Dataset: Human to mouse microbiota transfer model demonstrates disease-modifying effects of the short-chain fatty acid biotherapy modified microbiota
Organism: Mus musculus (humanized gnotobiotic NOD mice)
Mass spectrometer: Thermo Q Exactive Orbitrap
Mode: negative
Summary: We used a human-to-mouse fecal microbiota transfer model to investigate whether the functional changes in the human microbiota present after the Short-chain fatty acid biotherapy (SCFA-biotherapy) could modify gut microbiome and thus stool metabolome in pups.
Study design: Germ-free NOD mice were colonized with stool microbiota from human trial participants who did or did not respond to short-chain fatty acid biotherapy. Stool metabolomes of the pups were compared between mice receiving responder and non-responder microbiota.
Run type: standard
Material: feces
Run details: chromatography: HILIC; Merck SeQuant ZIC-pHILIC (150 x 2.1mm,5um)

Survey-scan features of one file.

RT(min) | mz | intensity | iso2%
20.01 | 542.7989 | 3.6e4 | -
20.01 | 493.7996 | 3.4e4 | -
20.02 | 341.8476 | 3.5e4 | -
20.04 | 412.8338 | 6.8e4 | -
20.04 | 586.7556 | 4.0e4 | -
20.04 | 447.8063 | 3.6e4 | -
20.05 | 323.8583 | 6.3e4 | -
20.05 | 431.8186 | 3.4e4 | -
20.05 | 541.7626 | 3.4e4 | -
20.05 | 451.8154 | 3.3e4 | -
20.07 | 294.9035 | 2.0e5 | -
20.07 | 370.8455 | 4.2e4 | -
20.09 | 434.8434 | 1.4e5 | -
20.09 | 268.9243 | 6.3e4 | -
20.10 | 352.8642 | 7.3e4 | -
20.10 | 509.7726 | 3.8e4 | -
20.10 | 397.8592 | 3.5e4 | -
20.12 | 380.8466 | 5.3e4 | -
20.13 | 98.9668 | 2.0e5 | -
20.13 | 382.8567 | 7.1e4 | -
20.13 | 516.7906 | 5.4e4 | -
20.15 | 250.8799 | 3.6e4 | -
20.15 | 532.7752 | 3.4e4 | -
20.16 | 361.8651 | 1.3e5 | -
20.16 | 258.9086 | 7.0e4 | -
20.18 | 150.9381 | 3.4e4 | -
20.20 | 291.8952 | 1.6e5 | -
20.20 | 390.8441 | 4.9e4 | -
20.21 | 604.7429 | 4.2e4 | -
20.21 | 140.0830 | 3.9e4 | -
20.21 | 522.7795 | 3.5e4 | -
20.23 | 384.8273 | 4.0e4 | -
20.25 | 283.0460 | 3.3e4 | -
20.26 | 311.8916 | 8.9e4 | -
20.26 | 414.8474 | 6.6e4 | -
20.26 | 480.7935 | 4.3e4 | -
20.28 | 422.8344 | 4.7e4 | -
20.28 | 468.8252 | 3.3e4 | -
20.29 | 497.8079 | 4.8e4 | -
20.29 | 398.8310 | 4.6e4 | -
